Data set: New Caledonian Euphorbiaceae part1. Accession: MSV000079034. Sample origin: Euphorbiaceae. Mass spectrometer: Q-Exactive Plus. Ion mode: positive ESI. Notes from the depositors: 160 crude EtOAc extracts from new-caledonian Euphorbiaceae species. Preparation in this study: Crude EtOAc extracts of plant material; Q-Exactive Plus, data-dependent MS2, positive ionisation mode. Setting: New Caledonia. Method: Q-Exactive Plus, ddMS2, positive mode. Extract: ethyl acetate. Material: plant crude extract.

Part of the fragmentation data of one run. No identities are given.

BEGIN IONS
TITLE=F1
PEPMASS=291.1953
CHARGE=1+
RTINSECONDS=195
149.0958 100
123.0803 62
71.0495 27
139.0386 22
93.0701 22
79.0547 19
81.0703 18
67.0546 16
131.0853 14
163.1112 13
121.1011 13
145.1009 13
123.0438 13
175.1119 11
129.0697 11
121.0646 11
91.0544 10
107.0856 10
105.0700 10
55.0548 10
69.0704 9
107.0492 9
END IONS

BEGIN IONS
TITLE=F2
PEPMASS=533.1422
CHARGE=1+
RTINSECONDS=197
393.0937 100
105.0336 78
162.0282 47
273.0738 36
533.1387 26
114.0913 8
371.1842 8
394.0994 7
271.0570 6
459.0286 5
248.1374 5
117.1567 5
332.2165 4
END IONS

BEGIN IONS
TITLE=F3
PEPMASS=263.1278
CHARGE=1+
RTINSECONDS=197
175.0751 100
171.0802 52
143.0854 36
203.1062 18
177.0911 14
176.0794 6
64.9128 6
172.0835 5
END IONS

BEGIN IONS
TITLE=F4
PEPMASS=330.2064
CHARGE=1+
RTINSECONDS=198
202.0861 100
312.1953 96
256.1327 47
188.0706 29
244.1329 22
230.1162 12
176.0704 12
313.1978 10
242.1174 10
203.0893 8
228.1013 4
END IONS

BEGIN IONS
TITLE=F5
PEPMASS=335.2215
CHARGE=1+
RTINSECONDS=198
317.2106 100
137.0959 84
233.1532 66
335.2205 52
179.1064 46
151.1115 46
121.0648 42
203.1426 39
165.0906 31
181.1224 21
135.0801 20
107.0856 19
161.0956 19
119.0855 17
257.1896 17
121.1011 17
147.0799 17
147.1163 16
299.2002 15
145.1009 15
123.1171 14
201.1270 13
END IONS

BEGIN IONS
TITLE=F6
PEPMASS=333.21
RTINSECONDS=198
315.1951 100
333.2054 94
201.1272 47
231.1374 32
273.1849 20
300.1720 11
245.1515 6
269.1888 5
119.0860 5
121.1008 5
316.1967 5
189.1269 5
159.1167 4
173.1322 4
135.0805 4
107.0858 4
137.0957 4
END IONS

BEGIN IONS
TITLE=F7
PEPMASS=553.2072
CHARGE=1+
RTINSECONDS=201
123.0440 100
139.0387 80
217.1221 15
151.0389 6
END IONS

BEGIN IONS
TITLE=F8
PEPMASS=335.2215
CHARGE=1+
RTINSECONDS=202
281.1896 100
151.0751 98
299.2001 77
253.1947 57
335.2204 45
123.0805 38
317.2103 30
157.1009 26
171.1172 24
145.1011 23
95.0859 23
137.0962 22
225.1272 21
93.0702 21
119.0855 21
149.0960 21
183.1161 21
105.0702 21
147.1165 21
197.1325 20
121.1012 19
263.1780 18
END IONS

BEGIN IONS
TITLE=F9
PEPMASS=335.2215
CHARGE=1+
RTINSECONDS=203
151.0750 100
151.1115 97
137.0958 78
281.1891 58
143.0854 43
121.1012 39
119.0855 37
335.2203 36
123.0805 32
299.1998 31
179.1062 29
131.0856 29
133.1012 27
95.0859 26
105.0699 25
161.0960 25
253.1938 25
197.1329 24
145.1009 24
93.0701 22
171.1163 21
107.0858 21
END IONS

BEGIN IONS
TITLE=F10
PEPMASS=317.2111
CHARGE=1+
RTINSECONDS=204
137.0960 100
215.1425 94
151.0753 77
217.1223 61
253.1944 51
299.2005 51
281.1893 50
199.1111 45
317.2101 36
107.0857 33
171.1167 32
197.1330 31
145.1011 29
123.0805 28
95.0859 26
105.0702 25
159.0804 23
175.1118 22
147.1169 22
119.0855 21
159.1170 21
185.1324 20
END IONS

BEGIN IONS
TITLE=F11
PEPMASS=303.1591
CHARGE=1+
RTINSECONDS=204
303.1586 100
151.0388 89
109.1013 29
151.1115 27
159.0802 27
177.0907 27
191.0700 22
179.1064 19
137.0960 18
97.0651 13
151.0750 13
201.0909 9
217.0857 8
285.1482 7
137.0597 6
267.1373 6
99.0806 6
95.0857 6
243.1375 6
175.0752 6
257.1527 5
239.1430 5
END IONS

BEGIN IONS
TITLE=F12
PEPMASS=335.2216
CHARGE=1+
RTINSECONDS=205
151.0752 100
151.1115 38
281.1896 27
299.1999 24
217.1222 24
137.0960 24
253.1946 23
143.0861 21
123.0803 18
133.1013 18
105.0701 16
119.0857 16
131.0855 15
95.0859 15
147.1170 15
145.1011 15
121.1013 15
271.2069 15
179.1069 14
197.1324 13
171.1167 12
159.1164 11
END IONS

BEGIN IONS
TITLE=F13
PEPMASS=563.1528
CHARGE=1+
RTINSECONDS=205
175.0364 100
105.0337 73
289.0681 33
296.0645 13
127.0389 10
64.9739 8
69.0338 5
145.0258 5
167.0314 4
563.1489 4
END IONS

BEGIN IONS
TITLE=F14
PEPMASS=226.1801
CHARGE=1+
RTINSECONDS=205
180.1745 100
83.0860 76
81.0703 73
163.1479 63
95.0859 59
107.0858 47
97.1015 47
121.1014 41
69.0705 32
226.1801 32
93.0702 26
67.0549 22
55.0549 20
111.0804 19
57.0706 19
97.0652 17
181.1586 17
79.0548 16
173.1323 16
124.1123 14
100.0761 14
135.1167 13
END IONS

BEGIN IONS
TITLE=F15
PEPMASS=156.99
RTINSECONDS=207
115.9641 100
125.0024 53
106.9921 35
74.9380 30
133.9745 22
97.0078 16
92.9484 9
126.9553 9
78.9975 8
53.9397 7
110.0716 6
133.9500 5
113.9637 5
72.9377 5
114.9650 4
END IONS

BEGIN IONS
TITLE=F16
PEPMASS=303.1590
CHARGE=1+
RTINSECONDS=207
303.1584 100
151.0387 75
151.1115 29
109.1013 27
191.0700 26
177.0907 25
159.0799 23
137.0959 19
179.1061 19
97.0650 14
201.0907 11
151.0748 11
217.0859 9
95.0856 7
285.1480 7
267.1385 7
187.0750 6
137.0594 6
243.1367 6
175.0750 5
257.1532 5
69.0702 5
END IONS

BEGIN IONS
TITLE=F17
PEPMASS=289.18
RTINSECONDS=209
177.0906 100
189.0905 79
163.0751 70
203.1059 51
201.0906 49
137.0595 40
271.1686 39
230.1986 32
270.2288 25
95.0856 23
85.0650 22
215.1064 22
109.1011 21
231.1379 20
229.1215 20
83.0857 19
191.1065 19
81.0702 18
289.1791 17
111.0804 17
205.1213 16
55.0548 16
END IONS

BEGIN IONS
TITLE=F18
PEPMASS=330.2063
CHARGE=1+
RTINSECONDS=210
312.1952 100
202.0858 31
188.0702 20
256.1327 14
244.1328 11
230.1169 10
313.1984 10
176.0702 7
228.1012 6
242.1171 4
END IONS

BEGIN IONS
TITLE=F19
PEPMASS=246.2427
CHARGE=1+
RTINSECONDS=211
246.2422 100
106.0861 12
228.2323 10
88.0760 10
57.0703 2
70.0655 2
102.0913 1
202.2166 1
145.1003 1
71.0857 1
85.1017 1
END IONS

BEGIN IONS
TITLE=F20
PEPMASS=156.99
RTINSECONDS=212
115.9641 100
125.0024 51
106.9921 36
74.9380 32
133.9744 20
97.0079 15
92.9483 12
126.9551 9
53.9397 9
78.9974 7
113.9635 6
133.9500 5
110.0714 5
END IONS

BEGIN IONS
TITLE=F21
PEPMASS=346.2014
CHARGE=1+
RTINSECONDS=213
176.0703 100
202.0860 10
114.0913 9
328.1920 5
END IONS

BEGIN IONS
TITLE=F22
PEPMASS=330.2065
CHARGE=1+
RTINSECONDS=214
312.1955 100
202.0857 43
179.0704 22
188.0702 17
230.1173 13
176.0700 9
256.1324 6
214.0862 5
END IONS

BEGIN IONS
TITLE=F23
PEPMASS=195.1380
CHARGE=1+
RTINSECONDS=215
81.0703 100
135.1167 68
93.0702 64
107.0857 50
95.0858 47
133.1011 46
67.0548 45
79.0546 33
118.9245 31
90.9479 30
91.0543 28
159.1166 27
55.9350 24
149.1323 23
195.1376 21
136.9354 20
81.0339 19
61.0112 19
117.0701 19
177.1272 18
69.0704 17
166.9956 17
END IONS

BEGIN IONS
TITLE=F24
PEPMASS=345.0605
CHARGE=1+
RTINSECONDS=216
313.0337 100
330.0363 96
345.0599 75
285.0390 13
315.0129 12
314.0384 12
331.0399 7
329.0287 7
END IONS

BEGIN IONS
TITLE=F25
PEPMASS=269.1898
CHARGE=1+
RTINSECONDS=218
241.1946 100
269.1897 78
199.1478 76
214.1349 65
171.1165 64
185.1320 48
173.1320 36
121.1015 32
199.1114 30
107.0856 29
213.1633 28
119.0856 27
159.1168 26
93.0702 26
133.1010 26
157.1012 26
67.0548 23
145.1008 21
251.1794 20
143.0853 18
95.0857 18
81.0703 11
END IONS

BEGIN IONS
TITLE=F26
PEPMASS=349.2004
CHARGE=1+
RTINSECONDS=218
135.0803 100
149.0959 37
331.1900 24
313.1793 22
107.0858 21
177.0908 17
121.1012 17
95.0858 17
136.0833 16
201.1273 14
349.2002 12
285.1847 11
332.1924 10
123.0807 9
247.1310 8
115.0392 8
163.0750 8
314.1818 8
137.0959 8
173.1324 7
119.0855 6
159.1165 6
END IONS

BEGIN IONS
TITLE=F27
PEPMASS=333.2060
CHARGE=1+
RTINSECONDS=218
151.0752 100
245.1898 33
171.1170 13
123.0808 12
297.1847 12
121.1012 11
159.1166 11
269.1901 11
217.1220 10
149.0951 9
199.1111 9
119.0857 9
109.1014 9
107.0856 9
273.1848 8
175.1116 8
215.1429 8
157.1015 8
145.1008 8
333.2052 8
95.0858 8
135.0805 8
END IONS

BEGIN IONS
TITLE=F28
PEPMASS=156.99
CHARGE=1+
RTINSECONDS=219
115.9641 100
125.0025 54
106.9921 39
74.9380 31
133.9745 20
97.0079 19
92.9483 11
126.9553 10
78.9974 8
53.9397 7
133.9499 5
110.0715 5
113.9637 5
72.9376 5
114.9664 5
END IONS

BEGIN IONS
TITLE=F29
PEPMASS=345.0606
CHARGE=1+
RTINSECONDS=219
313.0338 100
330.0368 89
345.0594 61
228.1016 31
285.0390 6
329.0293 5
315.0146 5
229.1052 5
314.0398 4
114.0918 4
END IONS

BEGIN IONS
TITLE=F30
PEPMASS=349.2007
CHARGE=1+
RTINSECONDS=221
135.0802 100
149.0958 38
331.1900 29
313.1800 22
121.1011 21
201.1274 21
107.0858 19
349.1998 18
285.1841 16
95.0857 16
177.0907 15
173.1324 13
161.0956 10
247.1329 10
123.0802 10
159.1158 8
133.1008 5
171.1167 5
163.0746 5
114.0910 5
189.1629 5
109.1011 4
END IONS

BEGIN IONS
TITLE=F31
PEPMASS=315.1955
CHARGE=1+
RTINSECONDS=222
315.1955 100
213.1269 87
297.1851 80
203.1063 68
153.0181 46
231.1376 32
107.0857 31
195.1175 30
119.0856 29
269.1901 29
151.0753 29
175.1120 26
185.1322 22
177.0904 21
279.1739 20
83.0495 20
199.1112 19
187.1117 17
173.0960 17
95.0859 17
227.1428 16
251.1788 16
END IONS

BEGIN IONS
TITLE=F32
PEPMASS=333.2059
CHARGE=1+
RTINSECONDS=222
151.0751 100
333.2039 29
119.0854 17
175.1114 10
123.0807 10
95.0859 10
297.1833 9
315.1959 9
269.1905 9
145.1009 8
185.1318 8
245.1883 7
273.1820 7
167.0334 7
199.1121 7
157.1011 6
135.1171 6
215.1436 6
69.0701 6
171.0443 6
203.1068 5
105.0700 5
END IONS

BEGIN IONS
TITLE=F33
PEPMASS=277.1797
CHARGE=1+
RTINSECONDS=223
123.0804 100
231.1740 96
121.1011 66
109.0649 57
213.1635 45
277.1793 39
139.1115 33
173.1321 22
97.0651 20
111.0806 17
63.9168 17
167.1064 16
95.0858 16
149.0957 14
121.0648 10
161.1327 9
81.0703 9
157.1005 9
131.0851 9
232.1769 8
93.0699 8
135.1168 8
END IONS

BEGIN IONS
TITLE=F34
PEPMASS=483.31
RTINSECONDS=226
131.0491 100
161.0596 18
119.0857 16
173.1323 15
163.0751 13
185.1328 12
187.1482 12
391.3001 7
437.3023 7
205.1589 7
109.1013 7
203.1430 6
105.0700 6
107.0855 6
133.0647 6
159.1164 6
199.1477 6
189.1635 6
133.1009 5
135.1168 5
121.1009 5
145.1002 5
END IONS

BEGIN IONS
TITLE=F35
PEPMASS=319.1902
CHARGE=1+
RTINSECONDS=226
165.0544 100
121.1011 19
319.1904 18
215.1062 10
205.0859 5
159.0802 4
165.0908 4
166.0575 4
END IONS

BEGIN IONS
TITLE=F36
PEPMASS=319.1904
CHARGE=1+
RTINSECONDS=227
165.0544 100
121.1012 18
166.0577 18
319.1901 16
215.1062 11
205.0856 5
159.0801 4
165.0906 4
END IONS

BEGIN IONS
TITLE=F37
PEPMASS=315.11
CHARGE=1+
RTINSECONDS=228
284.0549 100
299.0784 39
285.0583 31
300.0818 15
315.1053 15
END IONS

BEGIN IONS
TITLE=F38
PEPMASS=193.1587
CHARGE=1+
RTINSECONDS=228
135.1167 100
193.1584 71
107.0858 71
175.1478 70
133.1010 41
119.0856 34
105.0700 25
111.0805 22
93.0702 22
119.0491 22
137.0958 21
95.0858 17
81.0703 16
71.0497 14
123.1171 12
123.0804 10
121.1011 10
79.0546 9
147.1164 8
133.0646 7
136.1199 6
91.0543 6
END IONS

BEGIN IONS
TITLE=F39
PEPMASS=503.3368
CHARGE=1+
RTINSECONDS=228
503.3352 100
189.1634 77
175.1479 66
119.0856 61
217.1589 53
467.3143 52
267.1581 45
173.1321 45
121.1009 45
95.0858 43
159.1165 40
185.1330 38
457.3304 37
449.3046 35
421.3117 35
437.3044 35
105.0699 34
213.1270 34
231.1373 33
187.1476 33
133.1012 31
107.0858 30
END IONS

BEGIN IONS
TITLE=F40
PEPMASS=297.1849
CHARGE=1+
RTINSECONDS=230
145.1011 100
297.1840 53
251.1788 46
282.1613 38
236.1558 36
195.1168 29
209.1321 17
93.0701 14
237.1621 12
95.0856 10
169.1008 10
119.0856 9
157.1007 8
131.0854 7
107.0857 4
197.0956 4
END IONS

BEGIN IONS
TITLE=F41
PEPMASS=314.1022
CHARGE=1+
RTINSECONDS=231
284.0549 100
299.0786 51
159.0802 44
314.1018 42
185.0960 7
285.0577 6
160.0837 6
267.1739 5
300.0815 4
END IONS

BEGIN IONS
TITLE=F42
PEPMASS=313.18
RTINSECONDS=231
284.0549 100
159.0802 100
313.1792 57
299.0784 52
63.9240 29
185.0955 21
267.1734 11
63.9205 8
157.1014 8
183.1167 5
171.1165 4
END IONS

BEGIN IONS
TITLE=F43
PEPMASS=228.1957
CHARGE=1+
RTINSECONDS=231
95.0858 100
109.1013 66
83.0859 39
81.0704 38
67.0548 38
212.0654 27
55.0549 25
97.1016 22
69.0704 20
175.1473 18
93.0701 13
119.0855 12
133.1013 11
147.1165 8
107.0857 5
123.1165 5
105.0702 5
111.0804 4
END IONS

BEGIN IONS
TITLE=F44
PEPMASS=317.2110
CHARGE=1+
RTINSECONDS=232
317.2101 100
247.1686 48
179.1067 40
119.0856 32
107.0859 32
105.0701 26
133.1015 26
93.0702 23
255.1757 23
163.0755 22
109.1014 22
171.1163 21
187.1120 21
253.1952 20
177.1276 20
95.0859 20
121.1017 20
135.0803 18
273.1854 12
299.2003 12
147.0800 11
213.1641 11
END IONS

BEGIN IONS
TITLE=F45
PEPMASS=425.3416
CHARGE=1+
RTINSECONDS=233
205.1584 100
95.0858 82
107.0857 79
201.1637 73
177.1637 69
121.1012 67
145.1011 64
187.1478 60
147.1167 59
81.0702 56
175.1481 52
109.1013 51
135.1167 49
133.1011 46
159.1167 44
161.1322 43
119.0856 42
189.1631 41
173.1323 39
93.0702 37
105.0702 35
163.1112 34
END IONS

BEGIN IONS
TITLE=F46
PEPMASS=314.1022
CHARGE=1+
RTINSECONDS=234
299.0783 100
284.0549 46
314.1016 22
269.0677 8
300.0818 7
END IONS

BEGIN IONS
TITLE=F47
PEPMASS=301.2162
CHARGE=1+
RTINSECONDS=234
283.2052 100
301.2159 25
135.0803 20
199.1479 15
227.1432 10
131.0853 10
199.1112 10
272.0552 9
133.1009 9
147.1166 8
173.1324 8
107.0857 7
145.1009 7
284.2090 7
105.0701 7
287.0786 7
121.1014 6
95.0859 6
171.1167 6
119.0855 6
109.1014 5
157.1010 5
END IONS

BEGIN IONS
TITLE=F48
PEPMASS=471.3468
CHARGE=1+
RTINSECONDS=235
205.1585 100
201.1635 71
177.1633 46
187.1477 37
175.1480 33
107.0856 32
95.0857 32
189.1635 30
63.9546 29
119.0855 29
121.1013 26
161.1326 25
159.1167 24
133.1011 24
145.1010 23
147.1167 22
407.3318 21
109.1015 18
173.1323 18
219.1731 16
81.0703 15
203.1796 15
END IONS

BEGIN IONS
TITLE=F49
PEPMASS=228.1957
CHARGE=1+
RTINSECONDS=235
95.0859 100
109.1013 54
81.0703 44
83.0859 35
67.0548 28
97.1015 23
175.1480 18
69.0705 18
55.0549 15
133.1011 13
119.0854 11
93.0702 10
123.1175 9
212.0653 8
107.0858 7
97.0650 6
105.0702 6
111.0805 6
85.0651 5
79.0545 5
57.0704 5
147.1168 5
END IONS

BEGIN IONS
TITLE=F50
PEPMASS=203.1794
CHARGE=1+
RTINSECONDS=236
203.1794 100
119.0856 71
147.1168 65
95.0859 60
133.1009 47
109.1014 44
105.0701 37
107.0858 35
81.0703 28
161.1326 27
121.1014 24
175.1479 24
84.9599 17
93.0702 15
123.1171 12
69.0704 6
120.0885 4
83.0857 4
159.1163 4
67.0548 4
180.9846 3
148.1208 3
END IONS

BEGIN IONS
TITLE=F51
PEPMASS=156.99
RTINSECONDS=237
115.9642 100
125.0025 40
74.9380 32
106.9921 28
133.9745 19
97.0079 12
92.9484 10
126.9555 7
53.9397 5
133.9501 5
78.9974 5
113.9638 5
110.0715 5
72.9375 4
END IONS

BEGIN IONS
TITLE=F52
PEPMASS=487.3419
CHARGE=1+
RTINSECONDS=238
423.3261 100
469.3323 94
441.3372 79
189.1635 43
215.1423 41
173.1320 40
175.1486 39
95.0857 37
135.1166 36
119.0854 32
187.1478 30
107.0856 26
233.1529 26
133.1010 24
121.1009 23
81.0704 18
109.1012 13
147.1166 13
470.3335 12
235.1690 12
197.1320 11
161.1324 11
END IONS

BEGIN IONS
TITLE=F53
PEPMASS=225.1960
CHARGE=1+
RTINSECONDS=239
225.1958 100
100.1123 82
143.1176 19
83.0858 13
61.0403 9
END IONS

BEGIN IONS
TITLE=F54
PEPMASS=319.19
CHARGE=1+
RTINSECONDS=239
165.0544 100
319.1897 23
215.1063 12
121.1012 11
251.1423 5
283.1688 5
207.1013 4
135.0803 4
63.8917 4
191.0702 4
END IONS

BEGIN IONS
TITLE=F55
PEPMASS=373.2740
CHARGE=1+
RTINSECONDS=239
109.1013 100
121.1012 69
95.0858 64
161.1322 55
147.1164 54
107.0857 53
135.1169 44
133.1010 43
137.0959 36
119.0856 32
207.1377 32
69.0704 30
179.1064 28
221.1531 27
159.1161 21
93.0704 21
193.1220 20
175.1479 20
229.1584 19
189.1277 19
177.1275 19
149.1326 17
END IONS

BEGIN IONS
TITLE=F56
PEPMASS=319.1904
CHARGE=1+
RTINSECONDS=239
165.0545 100
319.1899 16
166.0578 16
215.1064 11
121.1012 10
251.1425 5
END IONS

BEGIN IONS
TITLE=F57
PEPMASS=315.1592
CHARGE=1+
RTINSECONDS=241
231.1012 100
265.1220 97
179.0337 82
63.9184 69
297.1483 46
282.1239 29
81.0702 20
153.0183 18
237.1266 18
283.1324 16
315.1585 15
95.0857 9
269.1889 8
241.1224 7
229.0854 6
297.1800 6
255.1374 6
121.1012 5
137.1326 5
223.1116 5
213.0917 5
219.8680 5
END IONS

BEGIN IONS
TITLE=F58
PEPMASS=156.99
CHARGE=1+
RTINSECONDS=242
115.9641 100
125.0025 39
106.9921 32
74.9380 31
133.9745 20
97.0079 13
92.9484 11
126.9554 7
78.9974 6
53.9397 5
72.9376 4
113.9638 4
114.9652 4
110.0713 4
END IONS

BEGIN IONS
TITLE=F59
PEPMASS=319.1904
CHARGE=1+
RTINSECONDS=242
165.0543 100
319.1891 23
121.1013 17
63.8924 16
215.1063 14
147.0803 8
119.0852 7
95.0858 6
283.1687 6
251.1427 5
109.1012 4
207.1017 4
166.0580 4
191.0699 4
END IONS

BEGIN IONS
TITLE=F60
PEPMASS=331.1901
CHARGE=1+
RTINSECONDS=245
300.0861 100
301.0894 91
183.1164 20
313.1787 14
285.8526 12
316.1136 10
251.1779 9
315.1105 9
249.1634 9
267.1743 9
181.1008 9
185.1321 8
171.1166 5
157.1011 5
285.1845 4
201.1276 4
END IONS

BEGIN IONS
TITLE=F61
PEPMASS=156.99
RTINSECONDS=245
115.9642 100
125.0025 33
74.9380 32
106.9921 27
133.9745 20
97.0079 11
92.9484 10
126.9555 6
78.9975 5
53.9398 5
72.9376 4
113.9637 4
110.0714 4
END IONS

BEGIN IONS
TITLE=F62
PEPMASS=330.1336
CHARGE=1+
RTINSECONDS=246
300.0862 100
315.1097 12
330.1331 10
301.0896 7
END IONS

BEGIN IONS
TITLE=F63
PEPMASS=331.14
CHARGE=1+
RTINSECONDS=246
300.0862 100
301.0895 37
315.1095 11
316.1130 5
END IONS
